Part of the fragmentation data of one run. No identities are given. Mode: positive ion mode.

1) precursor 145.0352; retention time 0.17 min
Ion m/z	norm. int.
56.9652	4
84.9598	100
97.0076	3
99.0441	4
102.9702	24
120.9808	12
121.9661	12
122.0192	48

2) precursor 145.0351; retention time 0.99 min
Ion m/z	norm. int.
56.9652	3
84.9598	100
86.0965	6
97.0076	4
99.0439	5
102.9702	26
120.9808	12
121.9662	3
122.0192	61
128.1069	3

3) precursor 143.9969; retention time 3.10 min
Ion m/z	norm. int.
56.9653	6
70.0129	5
79.0181	45
84.9598	100
88.0232	30
102.9703	26
120.0237	4
120.9809	13
121.9662	4
122.0193	26

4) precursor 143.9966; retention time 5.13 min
Ion m/z	norm. int.
56.9652	12
62.9294	6
70.0128	11
79.0180	100
84.9598	36
88.0232	66
102.9702	10
120.9809	4
121.9661	37
122.0192	9

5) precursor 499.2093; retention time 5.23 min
Ion m/z	norm. int.
90.9767	18
140.0680	4
142.9385	100
158.9637	10
226.9516	11

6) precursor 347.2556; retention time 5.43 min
Ion m/z	norm. int.
60.0142	1
64.0253	1
80.9479	13
90.9765	7
113.0596	11
217.1197	1
296.8410	2
347.2557	100

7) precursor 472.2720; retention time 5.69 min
Ion m/z	norm. int.
80.9480	40
395.2249	3
413.2365	38
414.2384	4
431.2478	57
432.2499	4
449.2576	100
450.2608	14
467.2650	15

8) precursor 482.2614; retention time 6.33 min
Ion m/z	norm. int.
62.9822	14
90.9764	4
104.1071	7
124.9376	19
167.9798	80
185.9905	3
421.2092	100
422.2133	12
482.2617	49

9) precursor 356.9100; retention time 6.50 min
Ion m/z	norm. int.
90.9767	100
220.9348	64
288.9217	25

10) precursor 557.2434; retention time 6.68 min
Ion m/z	norm. int.
80.9479	4
86.0965	4
90.9767	52
104.1071	13
158.9631	5
421.2145	5
421.2693	100
422.2722	14
489.2584	42
557.2441	15

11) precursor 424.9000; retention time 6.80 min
Ion m/z	norm. int.
90.9767	100
220.9347	62
288.9215	31

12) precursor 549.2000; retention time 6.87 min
Ion m/z	norm. int.
64.9782	7
80.0071	7
89.0596	8
90.9769	26
158.9641	12
194.9359	8
339.3386	6
345.2377	100
408.4086	9

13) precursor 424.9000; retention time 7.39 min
Ion m/z	norm. int.
90.9767	100
220.9347	68
288.9216	34

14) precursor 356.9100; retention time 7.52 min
Ion m/z	norm. int.
90.9767	100
220.9349	65
288.9213	26

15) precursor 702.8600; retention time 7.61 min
Ion m/z	norm. int.
90.9767	48
158.9642	45
226.9516	100
294.9361	3
362.9268	10

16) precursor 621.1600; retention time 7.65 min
Ion m/z	norm. int.
89.0597	4
90.9767	18
133.0856	3
220.8462	3
349.2119	100
350.2150	13
370.8596	3
541.1483	3

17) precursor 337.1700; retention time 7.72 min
Ion m/z	norm. int.
170.9947	18
174.9896	37
184.8891	19
185.0110	23
189.0060	100
199.0258	12
203.0216	26
225.0424	32
239.0580	25
337.1669	47

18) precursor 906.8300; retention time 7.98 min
Ion m/z	norm. int.
90.9767	51
97.9646	5
158.9643	61
226.9517	100
249.8182	6
362.9258	27
430.9114	10
836.3372	6

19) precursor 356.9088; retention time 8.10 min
Ion m/z	norm. int.
90.9766	100
220.9352	54
221.9022	6
288.9208	14

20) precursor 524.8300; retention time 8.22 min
Ion m/z	norm. int.
89.0495	6
90.9765	7
184.8888	100
252.8757	71
259.8089	7
320.8638	40

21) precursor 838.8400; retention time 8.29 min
Ion m/z	norm. int.
90.9767	40
158.9642	49
226.9516	100
362.9257	14
430.9145	6

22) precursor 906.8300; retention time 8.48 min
Ion m/z	norm. int.
90.9764	53
105.9146	5
158.9639	64
226.9510	100
362.9263	21
430.9124	9
510.8503	5

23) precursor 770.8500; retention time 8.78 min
Ion m/z	norm. int.
90.9766	49
158.9641	54
226.9515	100
362.9265	17
561.4981	3
619.2251	3

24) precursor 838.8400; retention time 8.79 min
Ion m/z	norm. int.
90.9765	37
113.0569	5
158.9645	58
194.7760	4
226.9516	100
362.9264	21
430.9135	9
455.1623	5
633.3157	5
786.1918	5

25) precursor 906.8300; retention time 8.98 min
Ion m/z	norm. int.
90.9764	37
150.0358	7
158.9642	38
225.1026	6
226.9514	100
313.7986	6
362.9264	11
418.7072	6
430.9135	11
467.5297	7

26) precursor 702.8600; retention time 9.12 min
Ion m/z	norm. int.
90.9766	53
158.9643	49
226.9516	100
362.9268	13

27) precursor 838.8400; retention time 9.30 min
Ion m/z	norm. int.
90.9765	30
158.9641	54
226.9515	100
294.9383	7
305.7723	6
362.9250	9
422.3713	5
430.9153	9
601.7987	5
835.3063	5

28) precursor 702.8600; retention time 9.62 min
Ion m/z	norm. int.
90.9767	46
158.9643	54
191.7877	3
211.1026	3
226.9517	100
294.9398	5
362.9240	5
478.3426	3
613.3181	4

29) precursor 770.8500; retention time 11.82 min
Ion m/z	norm. int.
90.9766	53
158.9641	57
226.9516	100
362.9265	13
430.9145	6

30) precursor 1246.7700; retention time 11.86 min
Ion m/z	norm. int.
90.9766	39
120.9803	4
158.9642	38
172.8215	4
226.9515	100
362.9253	7
430.9145	5
432.1559	4
498.9090	4
867.3906	4

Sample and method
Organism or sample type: Homo sapiens
Mass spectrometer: Q Exactive
Preparation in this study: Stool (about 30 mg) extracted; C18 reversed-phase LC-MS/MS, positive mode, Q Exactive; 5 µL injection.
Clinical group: inflammatory bowel disease
Material: feces
Method: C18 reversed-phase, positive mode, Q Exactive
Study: SEED - Hyperbaric
